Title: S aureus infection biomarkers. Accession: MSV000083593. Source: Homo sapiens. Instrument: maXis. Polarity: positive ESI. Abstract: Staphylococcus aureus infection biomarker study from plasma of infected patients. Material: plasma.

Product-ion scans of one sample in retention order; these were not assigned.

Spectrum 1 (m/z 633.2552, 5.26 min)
156.0818 5
162.0898 6
184.0773 5
189.1003 6
190.0874 15
205.0938 9
207.1109 10
217.0971 5
255.1116 10
271.1023 6
272.1303 6
273.1019 5
282.2891 4
287.1331 6
299.0707 6
299.1378 100
300.1042 5
300.1419 20
301.1230 10
326.1316 7
327.1321 19
333.1539 5
369.1432 9
399.1620 7
427.1542 14
429.1634 11
441.1758 4
472.2780 7
487.2420 4
510.2156 5
516.0997 6
533.1097 7
552.2375 6
570.2372 5
633.2505 23

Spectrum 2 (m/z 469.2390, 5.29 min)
135.1187 2
158.0838 2
171.0997 2
183.0595 3
189.1121 7
201.1140 12
201.1588 3
211.0966 5
227.0545 4
229.1415 6
241.1038 12
251.1177 2
255.1193 2
259.1541 3
264.0906 2
269.1322 13
270.1371 3
281.1382 3
283.1537 6
287.1796 2
297.1668 3
309.1630 11
310.1723 2
321.2701 2
323.1781 2
331.1383 2
339.2704 5
341.1599 3
349.0827 2
359.1639 3
411.1935 4
414.2924 7
415.2966 4
454.3165 4
467.2109 3
469.2392 100

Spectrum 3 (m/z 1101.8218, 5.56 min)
101.0702 7
120.0789 40
129.1013 13
130.0487 10
136.0739 36
147.0751 26
169.0978 10
173.1272 8
216.0986 10
219.1470 6
223.1061 6
229.1141 8
230.1126 13
247.1418 6
248.1236 57
270.1408 17
283.1414 7
288.1528 8
311.1686 6
376.1848 7
398.1685 9
398.2030 24
399.1996 6
416.2126 100
417.2153 23
422.1999 6
440.2094 25
441.2173 7
537.7205 7
544.2665 8
594.2634 7
643.7906 8
684.3270 6
702.3412 12
703.3539 7
815.4222 7

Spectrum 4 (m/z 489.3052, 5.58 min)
109.0985 11
125.0931 16
133.0996 51
135.0770 7
137.0952 6
151.1086 26
152.1111 7
161.0955 14
171.1027 9
175.1109 6
179.1022 16
180.1073 7
189.0919 7
189.1129 12
197.1178 14
198.1127 12
215.1266 100
216.1279 10
221.0325 8
221.1534 7
229.1420 8
239.1667 22
257.1724 50
258.1724 10
262.0695 6
283.1897 29
326.9909 5
331.1457 5

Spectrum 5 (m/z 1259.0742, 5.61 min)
120.0806 9
129.0999 9
130.0495 4
136.0741 14
141.0996 4
147.0736 12
169.0919 7
216.0916 5
219.1447 4
230.1141 8
231.0903 4
242.1506 4
248.1235 31
249.1256 5
262.1183 4
270.1436 14
271.1458 6
283.1380 4
287.1348 3
288.1556 6
311.1693 3
365.1768 3
377.1871 4
398.1994 16
399.1998 3
400.2233 4
416.2121 100
417.2190 26
418.2197 5
422.2007 6
440.2113 19
441.2115 6
456.2322 3
544.2709 7
702.3482 5
944.4816 3

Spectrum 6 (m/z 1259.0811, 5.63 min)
86.0937 4
120.0772 15
129.1001 12
130.0478 4
136.0739 20
141.1008 4
147.0749 19
169.0972 10
201.1248 5
212.0993 6
223.1051 5
230.1126 10
248.1221 47
254.1480 4
270.1421 16
283.1444 4
288.1538 9
311.1641 7
319.1615 4
382.2083 5
398.2021 15
399.1899 4
416.1654 7
416.2116 100
417.2169 21
418.2204 6
422.2043 5
440.2104 20
441.2185 6
511.2542 3
526.2593 6
544.2729 4
702.3400 7
815.4257 5
858.3514 4
1187.5109 4

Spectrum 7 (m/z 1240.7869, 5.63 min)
101.0689 4
120.0788 13
129.1005 8
136.0737 15
137.0771 4
141.0979 4
155.0781 3
169.0953 18
191.1001 3
201.1222 3
216.0989 5
219.1462 4
226.1162 3
230.1149 5
247.1422 3
254.1552 3
270.1430 6
283.1398 6
288.0866 4
288.1531 100
289.1585 16
297.1526 3
300.1557 3
379.1643 4
382.2105 4
398.1996 10
399.1976 4
412.2284 4
416.2136 21
417.2204 3
422.2011 6
440.2164 17
441.2059 4
574.2820 3
816.4057 3
858.3409 4

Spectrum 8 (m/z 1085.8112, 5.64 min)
101.0669 7
120.0787 49
129.1009 9
136.0739 38
141.0985 13
169.0955 24
191.1011 6
201.1205 6
216.0968 12
219.1493 6
223.1069 6
229.1194 7
230.1129 13
247.1416 11
248.1219 5
269.1222 10
270.1420 22
283.1405 8
288.1529 100
289.1573 16
311.1377 7
377.1850 6
379.1596 8
398.1758 7
398.1988 8
416.2146 15
422.2005 8
439.2024 7
440.2113 26
441.2151 8
455.2276 6
529.2592 6
574.2784 6
626.2899 7
687.3515 6
816.4116 9

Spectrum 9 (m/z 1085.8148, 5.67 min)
101.0704 9
120.0787 43
129.1014 20
136.0737 47
141.1025 8
169.0966 24
173.0882 8
173.1239 7
191.1000 7
195.1160 8
201.1220 11
212.1026 8
216.0995 10
219.1460 10
223.1079 8
230.1125 9
234.1224 10
247.1416 8
248.1213 8
269.1263 9
270.1441 25
283.1440 7
288.1542 100
289.1599 16
297.1560 7
383.1982 7
384.1913 7
398.2007 9
412.2193 7
416.2133 23
440.2102 19
441.2187 7
455.2289 8
529.2642 11
628.3398 7
687.3693 8

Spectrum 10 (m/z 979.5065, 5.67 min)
120.0790 95
121.0826 14
129.0984 26
130.0484 17
136.0735 100
137.0780 14
141.1011 12
147.0782 28
169.0959 30
173.1264 15
201.1254 12
202.1175 11
212.1029 20
216.0987 22
217.0972 11
219.1470 15
229.1162 14
230.1131 27
231.0978 20
248.1234 57
249.1210 12
262.1170 16
270.1418 19
276.1300 11
284.1391 11
311.1420 11
379.1657 13
398.1724 12
398.2050 23
399.2045 12
416.2153 99
417.2148 25
422.1973 14
440.2118 40
544.2791 12
702.3475 11

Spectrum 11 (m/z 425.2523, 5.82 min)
125.0938 28
184.0703 26
189.1100 24
191.1125 28
197.9789 24
207.0592 22
211.0960 27
239.0684 22
269.1342 100
311.1808 38
313.2005 21

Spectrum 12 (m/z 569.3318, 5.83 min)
109.0994 3
151.0744 4
184.0682 10
190.1161 4
229.1167 4
293.1326 3
311.2519 3
331.1435 3
365.2296 3
483.2621 5
567.3116 35
569.3290 100

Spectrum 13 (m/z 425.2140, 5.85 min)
95.0790 6
211.0918 5
229.1439 5
246.9011 5
269.1353 10
279.1634 6
285.2408 4
293.1725 5
311.1813 13
313.1852 5
423.2383 7
425.2122 100

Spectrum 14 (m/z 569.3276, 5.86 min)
131.1056 2
135.1147 2
155.0115 3
184.0709 4
261.0326 2
311.2561 13
331.1403 10
332.1462 3
341.1577 3
413.1823 2
455.2259 2
513.2311 9
514.2482 2
566.3508 2
569.3278 100

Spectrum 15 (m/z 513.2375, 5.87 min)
101.0593 3
103.0430 3
118.0568 4
195.1153 3
199.0618 3
201.1107 3
203.1643 4
227.0628 3
229.0684 5
229.1410 5
237.1134 3
245.0706 12
247.0823 6
263.0789 4
313.1325 17
314.1315 6
315.1451 12
316.1508 5
331.1392 100
332.1444 14
333.1400 7
333.1741 3
343.1477 3
399.2068 6
417.2137 9
418.2115 5
427.1736 4
455.2327 6
510.2657 7
511.2825 7
513.2385 23

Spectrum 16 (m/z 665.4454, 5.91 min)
89.0590 2
117.0519 2
120.0831 3
129.1006 2
197.1652 2
221.0785 2
299.1342 2
312.1458 3
415.0193 2
437.0432 2
455.2026 2
510.2925 2
557.9888 2
665.4448 100

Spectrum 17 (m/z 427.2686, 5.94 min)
79.0537 3
81.0687 4
83.0817 4
93.0682 3
97.0992 28
99.0441 2
107.0842 30
108.0871 3
109.0625 4
109.1013 2
119.0825 3
121.0252 2
125.0936 100
126.0975 7
131.0895 2
135.0791 15
143.1070 6
153.0901 31
154.0928 5
161.1285 3
171.1001 51
172.1036 5
175.1457 2
185.1302 3
189.1107 51
190.1098 3
221.1542 25
239.1617 51
240.1670 9
257.1729 72
258.1759 12
305.1740 4
323.1840 4
409.2469 3
410.2610 3
427.2671 28

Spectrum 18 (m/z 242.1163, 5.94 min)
97.1006 4
135.0112 4
150.9947 4
153.0222 18
154.0251 4
154.9822 3
155.0218 4
157.0161 9
165.0241 14
171.0323 30
172.0390 5
174.0473 3
175.0251 10
179.0377 10
180.0453 5
181.0529 6
183.0343 19
187.0281 3
189.0428 90
190.0470 7
191.0361 10
193.0316 12
195.0264 5
197.0473 8
199.0557 3
201.0421 35
207.0541 15
209.0471 62
210.0533 8
212.0565 4
215.0550 9
217.0716 3
225.0394 8
225.0638 4
227.0573 100
228.0609 7

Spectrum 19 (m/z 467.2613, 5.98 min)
86.0925 1
104.1059 3
124.9981 1
125.0951 1
184.0719 12
189.1068 1
211.0922 1
221.1537 1
245.0757 1
257.1732 2
258.1743 1
279.1560 1
285.2419 1
297.1706 1
331.1427 1
467.2612 100

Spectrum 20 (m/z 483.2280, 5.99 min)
107.0817 10
121.0654 8
125.0925 25
134.0463 9
171.1002 20
184.0742 31
189.1126 27
209.0471 15
227.0540 13
229.1411 10
241.0984 9
243.1617 18
245.0687 70
247.1285 9
257.1750 71
258.1801 11
259.1647 10
263.0757 37
313.1297 69
314.1386 14
331.0356 9
331.1417 100
337.1957 14
465.2275 10
480.2646 12
481.2428 10
481.2806 9

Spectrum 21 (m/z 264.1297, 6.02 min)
97.1016 5
124.9987 9
137.0561 7
153.0162 15
167.0044 7
171.0343 19
172.9514 7
175.0228 8
175.1502 5
181.0120 6
189.0180 7
189.0438 14
190.9630 6
193.0321 12
198.0514 5
201.0411 6
203.0212 16
203.0516 14
207.0512 5
209.0498 22
227.0609 45
228.0600 5
245.0685 100
246.0695 10
247.0800 7

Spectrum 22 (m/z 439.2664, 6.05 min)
179.0991 3
180.9701 3
211.0956 3
283.1548 4
335.1734 3
353.1732 5
399.7950 3
437.1942 8
437.2499 16
439.2673 100

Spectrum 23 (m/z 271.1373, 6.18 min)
107.0832 5
125.0972 3
139.0047 2
153.0217 8
165.0187 3
171.0312 12
179.0363 3
183.0298 3
187.0263 3
189.0426 30
190.0436 3
191.0368 3
193.0370 8
199.0231 5
199.0636 4
201.0431 7
207.0497 4
209.0477 28
210.0497 5
215.0589 5
217.0373 5
217.0713 6
219.0510 2
227.0578 78
228.0612 10
231.0505 3
233.0694 5
241.0718 2
243.0578 3
245.0693 100
246.0723 14
247.0685 3
249.0609 3
263.0794 32
264.0841 6
268.0872 2

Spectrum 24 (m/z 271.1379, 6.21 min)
107.0839 4
125.0953 5
153.0205 5
171.0319 12
171.1011 2
172.0358 2
175.0250 2
181.0165 3
183.0282 2
189.0427 26
190.0483 3
191.0389 4
193.0389 3
199.0271 3
199.0622 2
201.0428 6
201.0820 2
207.0533 4
209.0481 24
210.0486 2
217.0386 5
217.0729 3
219.0563 3
225.0449 2
227.0590 59
228.0587 5
229.0524 2
229.1426 6
231.0451 2
243.0565 2
245.0689 100
246.0730 9
247.0797 2
249.0633 2
259.0870 3
263.0804 32

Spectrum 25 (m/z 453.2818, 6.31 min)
123.1163 7
125.0989 3
131.1084 3
178.1199 3
184.0775 5
211.0929 13
212.0958 4
239.1200 6
243.1541 4
257.2484 5
265.1784 4
282.2867 13
283.2813 4
297.1664 19
298.1637 6
313.2722 52
314.2861 10
315.1543 5
451.2677 14
453.2803 100

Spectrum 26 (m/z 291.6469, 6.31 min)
91.0511 5
97.9654 7
104.1043 20
105.0716 7
112.9877 11
117.0704 9
118.9225 5
125.0001 12
125.0992 4
130.9997 4
135.9262 7
136.9300 13
154.9382 8
162.9477 14
163.0143 4
170.9950 4
172.9523 6
180.9555 6
181.0222 6
184.0724 100
190.9621 24
194.9887 4
198.9672 19
205.9526 8
210.9634 5
216.9771 34
228.9772 15
233.9234 9
246.9859 5
258.0254 7

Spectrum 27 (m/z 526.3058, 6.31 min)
87.0468 4
91.0540 5
98.9849 5
104.1067 21
105.1090 12
106.1105 5
124.9982 8
127.0032 7
159.1356 4
184.0730 100
185.0754 68
186.0324 5
186.0781 64
187.0779 11
221.1472 5
229.1467 5
259.1148 4
260.1312 5
283.1906 4
297.1766 7
387.2880 4
505.3419 8
523.3472 19
524.3474 8

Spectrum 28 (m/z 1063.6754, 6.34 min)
104.1073 21
105.1105 1
184.0744 41
185.0778 2
258.1123 1
483.2518 2
502.3309 5
503.3331 1
520.3391 100
521.3423 25
522.3454 4
526.3309 4
527.3344 1
534.3548 1
542.3206 4
543.3251 1
544.3387 93
545.3419 26
546.3444 5
558.3547 1
623.4400 1
647.4398 1
1063.6731 29

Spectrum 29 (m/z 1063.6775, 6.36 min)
104.1058 25
105.1092 1
184.0723 50
185.0761 3
258.1099 2
483.2493 6
484.2543 2
502.3302 6
503.3324 1
520.3408 100
521.3444 27
522.3459 4
526.3302 5
527.3357 1
534.3562 1
542.3238 13
543.3271 4
544.3410 93
545.3448 26
546.3472 5
558.3571 1
1061.6605 1
1063.6779 16

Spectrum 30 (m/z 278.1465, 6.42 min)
104.1057 22
124.9990 19
136.9307 11
153.0226 13
154.9400 7
162.9471 7
172.9521 24
175.0220 8
183.0310 11
184.0723 35
187.0284 9
189.0457 23
190.9631 21
191.0366 10
193.0367 20
195.0327 12
198.9643 14
203.0537 8
209.0526 18
210.0485 8
213.0423 28
214.0508 6
215.0524 13
216.9788 26
219.0591 7
227.0589 57
231.0538 42
241.0726 8
243.1648 7
245.0673 100
246.0714 9
249.0682 30
257.1769 8
259.0894 19
263.0786 35
264.0836 8

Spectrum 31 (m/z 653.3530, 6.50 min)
101.0963 1
104.1077 3
125.0973 1
146.9791 2
184.0729 2
189.1101 1
197.0781 2
211.0934 2
211.1302 2
215.1312 3
229.1485 3
237.1037 1
251.1268 3
257.1729 2
265.1164 1
271.1491 1
279.1565 1
405.1850 1
425.1685 2
425.2154 27
426.2164 4
439.2404 6
440.2460 1
443.2775 1
453.2527 2
465.2473 10
466.2455 1
479.2071 1
479.2570 6
493.2774 2
507.2752 1
533.2672 2
534.2711 1
536.2640 1
651.3332 3
653.3545 100

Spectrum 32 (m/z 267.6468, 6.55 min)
86.0921 14
98.9855 5
104.1067 50
105.1097 6
112.9892 31
118.9179 12
124.9982 25
130.9973 8
135.9213 6
136.9306 48
141.0196 4
149.0092 16
154.9406 27
162.9491 18
166.0590 3
172.9530 27
178.9401 4
180.9605 16
181.0239 5
184.0716 100
185.0751 13
190.9621 52
192.9580 14
195.9642 5
198.9692 28
205.9528 4
210.9690 13
216.9790 66
218.9828 6
220.9762 4
226.0182 5
228.9774 18
231.9621 5
240.0273 6
244.0311 6
258.0384 4

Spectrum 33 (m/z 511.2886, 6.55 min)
81.0657 4
86.0934 5
104.1057 75
105.1094 4
109.0989 5
125.0000 10
172.9545 5
180.9583 6
181.0288 7
184.0723 100
185.0751 8
190.9611 4
198.9696 14
212.0629 5
216.9757 11
228.9739 5
235.1369 4
240.0972 17
258.0401 5
258.1163 6
283.1831 6
296.0481 5
313.2080 5
313.2753 25
325.2750 9
334.9599 7
419.2488 7
437.1949 6
449.1985 7
461.1248 5
461.2696 4
462.2705 9
467.2096 7
478.2601 6
478.3246 39
508.3372 8

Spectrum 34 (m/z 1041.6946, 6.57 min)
104.1059 19
105.1089 1
184.0727 43
185.0755 2
258.1101 1
478.3288 5
479.3331 1
496.3409 100
497.3443 23
498.3478 4
510.3573 1
528.3470 5
529.3503 1
546.3570 96
547.3607 27
548.3625 5
599.4431 1
649.4584 1
1041.6934 23

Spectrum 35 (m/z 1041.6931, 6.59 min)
104.1060 25
105.1080 1
184.0725 51
185.0755 2
258.1102 2
459.2482 2
478.3304 6
479.3349 1
496.3404 100
497.3445 24
498.3451 4
510.3561 2
518.3225 3
528.3471 5
529.3492 2
544.3378 1
546.3565 92
547.3602 27
548.3618 5
560.3738 1
1041.6921 14

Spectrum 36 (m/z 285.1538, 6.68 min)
100.0770 5
107.0836 8
117.0666 6
153.0288 8
167.0872 5
171.0340 8
189.0449 38
190.0400 7
190.9618 5
191.0423 7
196.1151 6
199.0616 10
201.0155 6
201.0462 18
209.0462 28
211.0619 7
215.0548 6
217.0758 14
226.1943 6
227.0599 56
229.0712 7
245.0700 100
246.0752 14
255.0956 15
259.0894 8
263.0829 41
264.0839 7
273.1029 10
274.1162 8

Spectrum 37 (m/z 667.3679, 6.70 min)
125.0979 2
133.0854 2
140.0676 12
143.0685 1
145.1245 2
171.1015 1
177.1051 2
184.0744 5
189.1110 2
190.1149 1
195.1062 1
201.1149 2
211.0861 1
229.1414 7
251.1267 2
257.1776 2
269.1749 2
297.1507 1
371.1929 1
439.1726 2
439.2340 9
440.2375 4
453.2442 1
467.2650 8
468.2665 3
469.2560 1
479.2553 10
480.2704 4
507.2998 6
508.3057 3
521.3066 1
665.3510 1
667.3708 100

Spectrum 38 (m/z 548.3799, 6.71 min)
104.1064 18
105.1077 2
124.9987 6
125.0964 4
135.1178 3
146.9769 2
153.1255 3
171.1007 4
184.0721 100
185.0745 6
189.1114 8
217.1431 4
229.1402 9
239.1603 4
257.1731 15
258.1117 3
258.1726 2
285.2067 4
315.2156 2
331.1442 2
340.2908 2
343.2464 5
344.2483 1
359.1723 2
427.2710 2
455.2954 1
486.2625 11
487.2702 4
504.3416 3
511.2575 2
513.3342 5
514.3268 1
520.2457 2
522.3528 2
528.3420 2
546.3390 4

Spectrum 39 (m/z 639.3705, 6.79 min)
101.0580 2
104.1039 7
131.0646 2
135.1135 2
143.1064 3
171.0980 3
172.1067 2
177.1093 2
184.0711 11
185.0720 2
189.1086 2
191.1240 3
203.1494 2
213.1048 4
219.1537 2
295.1688 3
353.1932 2
397.1849 3
398.1881 3
407.2354 2
411.1985 11
411.2333 11
412.2408 3
425.2099 3
439.2248 3
440.2411 3
451.2669 5
452.2685 4
453.2448 2
465.2553 2
479.2492 3
482.2429 3
637.3281 3
637.3649 5
639.3718 100

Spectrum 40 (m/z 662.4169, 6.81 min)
89.0576 3
97.0993 3
104.1065 3
111.0424 4
125.0952 11
126.1000 2
133.0840 9
145.1238 4
153.0933 6
171.1015 11
175.0981 4
184.0715 7
189.1121 28
191.1268 6
201.1099 3
203.1655 3
215.1297 4
216.1288 3
221.1553 3
229.1443 17
230.1435 4
239.1672 8
243.1554 5
257.1761 100
258.1805 28
259.1795 4
367.2151 3
385.2236 7
427.2700 6
471.2996 13
472.3003 9
485.2627 3
513.3332 5
514.3520 5
641.3945 7
642.4024 7
